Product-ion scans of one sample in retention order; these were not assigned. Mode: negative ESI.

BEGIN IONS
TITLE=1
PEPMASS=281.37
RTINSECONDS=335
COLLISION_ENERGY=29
82.53 35
96.94 26
192.85 24
237.29 70
237.98 25
245.19 56
261.35 54
263.22 780
264.32 144
281.22 999
END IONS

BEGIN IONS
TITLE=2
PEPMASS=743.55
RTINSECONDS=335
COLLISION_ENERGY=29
255.18 908
256.20 130
277.13 999
278.22 136
391.28 99
413.24 466
414.39 52
465.35 87
483.38 57
487.32 264
488.40 53
505.42 210
506.39 52
741.70 137
743.63 63
END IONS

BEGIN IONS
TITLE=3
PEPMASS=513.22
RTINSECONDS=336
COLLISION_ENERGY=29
253.14 101
277.17 999
END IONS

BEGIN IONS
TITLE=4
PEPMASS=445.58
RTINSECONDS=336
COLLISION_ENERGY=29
190.92 118
295.43 61
313.30 999
314.34 206
331.37 201
332.46 49
415.36 385
416.38 130
427.47 145
428.56 51
END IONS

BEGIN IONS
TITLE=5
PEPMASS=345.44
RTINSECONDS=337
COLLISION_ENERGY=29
313.29 999
314.24 223
331.36 314
332.43 62
END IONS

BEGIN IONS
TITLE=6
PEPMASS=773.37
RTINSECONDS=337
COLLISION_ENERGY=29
277.25 999
513.28 84
641.72 170
END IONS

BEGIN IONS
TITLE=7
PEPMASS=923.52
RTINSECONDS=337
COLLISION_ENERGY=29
468.34 127
482.20 49
483.22 227
484.32 47
526.31 45
541.28 470
555.33 104
597.36 69
613.35 92
614.33 150
615.38 43
891.51 206
893.69 999
894.65 485
END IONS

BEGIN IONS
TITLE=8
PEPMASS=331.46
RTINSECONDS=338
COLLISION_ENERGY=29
313.30 999
314.23 240
331.30 278
END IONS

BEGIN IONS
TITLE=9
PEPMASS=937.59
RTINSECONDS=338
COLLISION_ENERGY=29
497.26 40
540.37 34
555.29 379
628.38 41
905.48 65
907.60 999
908.62 368
END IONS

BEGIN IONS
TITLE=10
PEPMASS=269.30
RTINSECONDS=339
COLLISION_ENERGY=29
185.08 16
187.19 15
199.08 25
209.22 70
220.71 15
225.07 71
225.92 15
251.19 473
252.10 93
253.11 28
269.12 999
END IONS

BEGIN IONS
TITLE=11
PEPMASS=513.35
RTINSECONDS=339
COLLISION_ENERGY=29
253.09 104
277.19 999
END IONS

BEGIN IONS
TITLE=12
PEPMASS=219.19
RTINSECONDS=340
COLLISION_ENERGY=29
132.86 319
133.84 164
134.85 28
146.99 66
148.01 138
148.93 20
161.07 26
161.99 125
163.05 13
175.92 72
189.99 42
202.85 10
203.92 16
219.10 999
END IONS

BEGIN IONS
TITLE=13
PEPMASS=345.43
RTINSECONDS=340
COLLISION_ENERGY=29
313.25 999
314.27 229
331.32 295
332.24 74
END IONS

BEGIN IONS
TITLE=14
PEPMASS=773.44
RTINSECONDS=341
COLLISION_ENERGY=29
277.13 999
513.09 99
END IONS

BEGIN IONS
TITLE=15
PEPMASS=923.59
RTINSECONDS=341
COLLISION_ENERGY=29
468.26 112
469.29 31
482.40 81
483.25 198
484.28 54
497.32 47
526.24 43
540.63 44
541.25 468
555.26 117
597.38 63
613.28 108
614.28 154
615.26 43
890.92 43
891.61 120
893.62 999
894.69 482
END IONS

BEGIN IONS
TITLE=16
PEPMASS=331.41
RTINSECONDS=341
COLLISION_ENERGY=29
313.30 999
314.28 233
331.33 267
END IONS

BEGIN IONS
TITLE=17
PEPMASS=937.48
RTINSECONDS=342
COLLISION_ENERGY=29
497.32 36
555.25 345
628.31 37
905.64 54
907.58 999
908.62 152
END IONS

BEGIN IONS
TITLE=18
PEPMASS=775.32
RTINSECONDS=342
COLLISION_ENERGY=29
277.22 999
278.24 143
513.18 88
END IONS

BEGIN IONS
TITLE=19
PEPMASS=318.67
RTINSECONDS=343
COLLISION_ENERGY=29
262.30 36
285.35 139
298.30 825
299.55 149
318.54 999
END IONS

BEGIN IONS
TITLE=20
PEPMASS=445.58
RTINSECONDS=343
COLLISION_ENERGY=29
190.96 116
295.37 51
313.26 999
314.24 198
331.38 206
332.42 41
415.31 401
416.37 144
427.42 153
428.41 47
END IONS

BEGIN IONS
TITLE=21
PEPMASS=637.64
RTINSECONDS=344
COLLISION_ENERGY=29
317.49 999
318.53 888
339.25 68
394.40 58
505.35 118
506.42 38
END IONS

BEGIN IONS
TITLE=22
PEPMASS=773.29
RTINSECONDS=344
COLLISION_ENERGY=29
277.13 999
513.09 100
END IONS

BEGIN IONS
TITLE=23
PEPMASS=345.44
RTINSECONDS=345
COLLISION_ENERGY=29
313.28 999
314.28 224
331.30 301
332.24 80
END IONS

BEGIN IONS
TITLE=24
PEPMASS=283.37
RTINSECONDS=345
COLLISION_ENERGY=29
265.22 900
266.24 216
283.33 999
END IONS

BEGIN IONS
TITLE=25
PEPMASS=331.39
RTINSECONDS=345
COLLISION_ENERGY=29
313.22 999
314.26 222
331.32 258
END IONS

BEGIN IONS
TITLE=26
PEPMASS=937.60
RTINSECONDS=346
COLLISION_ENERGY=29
379.09 35
497.31 30
540.33 31
555.31 346
628.33 36
657.18 36
659.27 31
905.69 62
907.64 999
908.61 337
END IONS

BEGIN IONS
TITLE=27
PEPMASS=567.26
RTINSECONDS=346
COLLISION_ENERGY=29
283.37 999
END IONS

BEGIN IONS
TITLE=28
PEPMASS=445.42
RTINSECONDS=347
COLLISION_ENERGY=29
190.99 112
295.37 47
313.35 999
314.44 198
331.33 193
332.45 42
415.31 384
416.30 117
427.40 143
428.56 55
END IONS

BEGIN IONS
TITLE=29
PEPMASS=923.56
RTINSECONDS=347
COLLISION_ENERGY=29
468.24 95
482.34 61
483.29 180
484.33 42
497.22 52
526.30 65
541.20 735
554.76 41
555.39 108
597.33 60
613.43 156
614.38 154
615.42 34
627.32 51
891.58 149
893.68 999
894.67 455
END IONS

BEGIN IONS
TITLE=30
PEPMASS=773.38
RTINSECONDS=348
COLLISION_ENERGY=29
277.15 999
513.01 93
641.65 125
END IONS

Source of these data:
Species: Nicotiana tabacum
Method: LC-MS negative ion mode, Thermo LTQ
Material: leaf
Strain: White Burley
Dataset: M-CMV infected Nicotiana tabacum
Repository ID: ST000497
